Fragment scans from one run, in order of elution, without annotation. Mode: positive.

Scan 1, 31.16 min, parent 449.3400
moz = np.array([374.9584, 336.9850, 322.0967, 318.9843, 311.0174, 307.0567, 306.0572, 303.9763, 293.0039, 289.0459, 288.0453, 250.9938, 232.9841, 231.9824, 181.1840, 151.0947, 150.0260, 149.0229])
height = np.array([11, 11, 10, 23, 17, 34, 14, 11, 22, 100, 30, 25, 24, 18, 11, 11, 26, 29])

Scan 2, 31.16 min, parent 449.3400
moz = np.array([432.3347, 431.3860, 393.0842, 391.1795, 389.3680, 367.0276, 333.8688, 309.1538, 308.1412, 293.0185, 291.1865, 290.1376, 289.0648, 285.0979, 141.1603, 99.1200, 86.0888, 85.1149])
height = np.array([14, 40, 42, 27, 17, 15, 15, 41, 20, 21, 100, 83, 51, 13, 54, 34, 23, 42])

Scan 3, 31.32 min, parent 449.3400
moz = np.array([431.5193, 385.2542, 326.1108, 318.9866, 307.0552, 293.0067, 289.0462, 288.0453, 250.9936, 249.9911, 232.9841, 231.9822, 217.9726, 173.2133, 150.0268, 149.0225, 109.8955, 104.0225])
height = np.array([12, 14, 13, 15, 37, 16, 100, 26, 20, 18, 41, 29, 12, 12, 29, 54, 13, 13])

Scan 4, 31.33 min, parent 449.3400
moz = np.array([440.8185, 432.3365, 431.3070, 405.2629, 393.1665, 392.0912, 391.2271, 390.0983, 389.0747, 334.1133, 309.0891, 308.2280, 292.9814, 291.2737, 290.1923, 289.0876, 99.1218, 85.0797])
height = np.array([15, 14, 67, 12, 30, 21, 36, 13, 53, 15, 30, 30, 25, 100, 85, 58, 38, 29])

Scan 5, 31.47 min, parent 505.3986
moz = np.array([496.8655, 488.4385, 487.3524, 470.1587, 469.0818, 448.0021, 447.1149, 445.9358, 445.1287, 423.0899, 419.6566, 417.2734, 403.2301, 388.8848, 367.0682, 319.1844, 277.2455, 253.1124])
height = np.array([53, 44, 100, 10, 17, 27, 54, 34, 40, 38, 11, 12, 11, 21, 11, 12, 9, 11])

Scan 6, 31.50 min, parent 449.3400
moz = np.array([346.0570, 307.0571, 293.0043, 290.0487, 289.0463, 288.0457, 265.1235, 257.2083, 250.9931, 245.0433, 242.7458, 232.9821, 231.9819, 149.0231, 144.1917, 130.9512, 123.1101])
height = np.array([14, 48, 35, 15, 100, 31, 20, 14, 33, 17, 16, 55, 44, 49, 14, 19, 15])

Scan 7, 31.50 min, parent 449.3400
moz = np.array([431.3133, 413.2883, 393.1479, 391.1251, 390.0713, 389.0709, 367.1759, 331.0973, 319.0894, 309.1297, 308.2968, 301.2657, 293.1767, 291.2115, 290.1517, 289.2345, 142.1359, 99.1218])
height = np.array([57, 21, 31, 35, 17, 25, 24, 13, 14, 33, 13, 13, 23, 81, 100, 28, 61, 30])

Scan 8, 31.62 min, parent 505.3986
moz = np.array([505.3953, 488.5146, 486.9988, 461.4155, 459.1876, 448.0488, 447.0398, 445.8539, 445.1158, 431.0979, 423.2559, 420.9888, 420.0315, 417.2420, 389.1177, 375.8880, 371.0610, 364.9123])
height = np.array([100, 12, 17, 8, 5, 6, 41, 20, 27, 9, 15, 7, 7, 8, 8, 6, 7, 7])

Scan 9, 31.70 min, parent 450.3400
moz = np.array([391.4103, 338.2425, 337.2336, 309.1799, 308.0562, 307.0587, 290.0448, 289.0451, 254.8648, 251.9943, 233.9778, 232.9862, 113.9151, 97.0372])
height = np.array([30, 25, 41, 23, 72, 31, 100, 33, 21, 28, 43, 33, 20, 22])

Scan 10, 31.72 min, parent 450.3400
moz = np.array([433.2948, 432.4011, 406.3104, 404.4949, 395.1553, 392.9969, 392.0642, 391.1638, 390.0314, 369.0957, 366.0051, 365.0666, 333.9557, 294.0491, 292.1555, 291.2119, 143.1099, 142.1811])
height = np.array([37, 100, 27, 20, 17, 33, 59, 83, 56, 37, 22, 20, 25, 14, 36, 16, 24, 18])

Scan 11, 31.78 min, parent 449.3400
moz = np.array([423.4225, 395.0014, 307.0565, 306.0534, 293.0052, 289.0453, 288.0449, 249.9913, 232.9849, 231.9816, 156.0200, 150.0262, 149.0225, 100.9763])
height = np.array([15, 13, 53, 17, 27, 100, 31, 16, 38, 35, 14, 25, 56, 11])

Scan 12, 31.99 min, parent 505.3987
moz = np.array([497.4321, 496.7495, 488.3815, 487.5003, 486.5941, 469.4073, 447.8851, 447.0788, 445.8161, 444.9560, 431.2335, 423.0878, 420.9865, 419.7257, 403.3064, 389.0288, 340.7824, 329.3486])
height = np.array([18, 26, 33, 100, 27, 16, 19, 77, 23, 31, 13, 27, 12, 13, 12, 28, 13, 21])

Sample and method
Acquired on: LTQ Velos ETD
Preparation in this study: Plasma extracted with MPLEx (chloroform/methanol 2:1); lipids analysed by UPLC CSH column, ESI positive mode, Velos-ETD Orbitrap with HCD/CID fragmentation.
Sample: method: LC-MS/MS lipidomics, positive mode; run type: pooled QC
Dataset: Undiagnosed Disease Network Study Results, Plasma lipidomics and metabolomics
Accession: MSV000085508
